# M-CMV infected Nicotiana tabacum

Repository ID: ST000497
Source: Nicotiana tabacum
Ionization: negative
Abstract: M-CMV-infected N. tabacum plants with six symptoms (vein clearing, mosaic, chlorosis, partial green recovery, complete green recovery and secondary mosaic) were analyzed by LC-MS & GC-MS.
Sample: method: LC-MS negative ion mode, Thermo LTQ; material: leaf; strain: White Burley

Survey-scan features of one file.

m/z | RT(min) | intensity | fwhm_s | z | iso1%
383.0 | 1.52 | 7.0e2 | 2 | - | -
174.1 | 1.52 | 5.8e2 | 3 | - | -
267.0 | 1.53 | 5.0e3 | 2 | 1 | 11
890.5 | 1.53 | 5.8e2 | 3 | - | -
501.2 | 1.54 | 3.5e3 | 2 | 1 | 22
250.2 | 1.54 | 1.9e3 | 11 | - | -
118.2 | 1.54 | 1.5e3 | 24 | - | -
367.2 | 1.54 | 8.8e2 | 3 | - | -
351.1 | 1.54 | 6.9e2 | 4 | - | -
357.2 | 1.54 | 5.6e2 | 2 | - | -
343.0 | 1.55 | 1.2e3 | 3 | - | -
382.2 | 1.55 | 1.2e3 | 3 | - | -
372.2 | 1.55 | 1.1e3 | 2 | - | -
727.3 | 1.56 | 1.5e3 | 2 | - | -
302.2 | 1.56 | 7.5e2 | 3 | - | -
326.2 | 1.56 | 5.2e2 | 4 | - | -
138.0 | 1.57 | 3.7e3 | 4 | - | -
419.1 | 1.57 | 3.2e3 | 2 | 1 | 22
238.1 | 1.57 | 2.2e3 | 2 | - | -
432.0 | 1.57 | 1.4e3 | 3 | - | -
423.2 | 1.57 | 6.8e2 | 3 | - | -
407.1 | 1.57 | 6.7e2 | 3 | 1 | 42
827.1 | 1.58 | 1.0e3 | 3 | - | -
128.1 | 1.58 | 9.6e2 | 14 | - | -
433.1 | 1.58 | 6.8e2 | 3 | 1 | 40
206.2 | 1.59 | 1.7e3 | 3 | - | -
634.2 | 1.59 | 9.9e2 | 1 | 1 | 33
335.1 | 1.59 | 9.0e2 | 4 | - | -
252.0 | 1.59 | 7.9e2 | 3 | - | -
316.9 | 1.59 | 7.7e2 | 5 | - | -
202.1 | 1.59 | 5.7e2 | 8 | - | -
269.0 | 1.60 | 4.9e3 | 2 | 1 | 15
170.0 | 1.60 | 4.7e3 | 2 | - | -
355.1 | 1.60 | 2.3e3 | 2 | 1 | 27
236.7 | 1.60 | 1.8e3 | 13 | - | -
172.0 | 1.60 | 1.7e3 | 2 | - | -
192.2 | 1.60 | 1.7e3 | 2 | - | -
341.0 | 1.60 | 1.6e3 | 3 | - | -
331.9 | 1.60 | 1.4e3 | 2 | - | -
327.1 | 1.60 | 1.3e3 | 3 | - | -
268.1 | 1.60 | 1.2e3 | 3 | - | -
299.1 | 1.60 | 7.6e2 | 4 | - | -
428.2 | 1.60 | 6.6e2 | 2 | - | -
132.3 | 1.60 | 3.2e3 | 7 | - | -
353.0 | 1.60 | 2.3e3 | 3 | - | -
181.0 | 1.60 | 2.1e3 | 2 | - | -
218.0 | 1.60 | 1.7e3 | 3 | - | -
427.7 | 1.60 | 1.1e3 | 3 | - | -
268.3 | 1.60 | 8.9e2 | 4 | - | -
333.2 | 1.60 | 7.6e2 | 4 | - | -
175.0 | 1.61 | 2.8e3 | 2 | - | -
377.1 | 1.61 | 2.1e3 | 2 | 1 | 31
437.2 | 1.61 | 8.4e2 | 2 | - | -
421.1 | 1.62 | 2.2e3 | 2 | 1 | 21
290.2 | 1.62 | 9.8e2 | 2 | - | -
416.9 | 1.62 | 9.7e2 | 2 | - | -
380.2 | 1.62 | 8.8e2 | 2 | - | -
400.4 | 1.62 | 6.0e2 | 2 | - | -
369.2 | 1.63 | 1.9e3 | 2 | - | -
325.1 | 1.63 | 1.5e3 | 3 | - | -
368.2 | 1.63 | 1.1e3 | 3 | - | -
160.2 | 1.63 | 9.1e2 | 12 | - | -
373.0 | 1.63 | 7.9e2 | 4 | - | -
393.2 | 1.63 | 5.8e2 | 4 | - | -
666.3 | 1.64 | 1.6e3 | 3 | 1 | 43
263.1 | 1.64 | 1.5e3 | 3 | - | -
240.1 | 1.64 | 7.0e2 | 3 | - | -
305.2 | 1.64 | 6.3e2 | 7 | - | -
337.2 | 1.65 | 1.3e3 | 2 | - | -
413.2 | 1.65 | 7.3e2 | 3 | - | -
110.1 | 1.65 | 5.7e2 | 9 | - | -
291.1 | 1.65 | 7.2e2 | 2 | - | -
443.0 | 1.65 | 5.8e2 | 3 | - | -
468.3 | 1.65 | 5.1e2 | 3 | - | -
231.1 | 1.66 | 2.4e3 | 2 | - | -
244.1 | 1.66 | 9.9e2 | 2 | - | -
419.2 | 1.66 | 6.8e2 | 2 | - | -
420.2 | 1.67 | 6.2e2 | 3 | - | -
309.0 | 1.68 | 5.1e3 | 2 | 1 | 18
353.0 | 1.68 | 2.3e3 | 2 | - | -
266.1 | 1.68 | 1.8e3 | 2 | - | -
154.0 | 1.68 | 1.3e3 | 3 | - | -
267.2 | 1.68 | 1.1e3 | 3 | - | -
377.2 | 1.68 | 8.1e2 | 2 | - | -
391.2 | 1.68 | 5.8e2 | 3 | - | -
417.3 | 1.68 | 5.5e2 | 4 | - | -
401.3 | 1.68 | 5.2e2 | 7 | - | -
227.2 | 1.69 | 3.2e3 | 3 | - | -
387.1 | 1.69 | 7.4e2 | 4 | - | -
989.1 | 1.69 | 6.9e2 | 3 | 1 | 57
493.0 | 1.69 | 6.0e2 | 4 | - | -
301.0 | 1.70 | 4.3e3 | 2 | 1 | 17
369.1 | 1.70 | 3.8e3 | 2 | 1 | 27
236.1 | 1.70 | 1.3e3 | 3 | - | -
304.2 | 1.70 | 1.2e3 | 2 | - | -
364.1 | 1.70 | 6.4e2 | 3 | - | -
251.1 | 1.70 | 1.9e3 | 2 | 1 | 27
367.1 | 1.70 | 1.7e3 | 3 | - | -
384.2 | 1.70 | 1.4e3 | 2 | - | -
433.1 | 1.70 | 1.2e3 | 2 | - | -
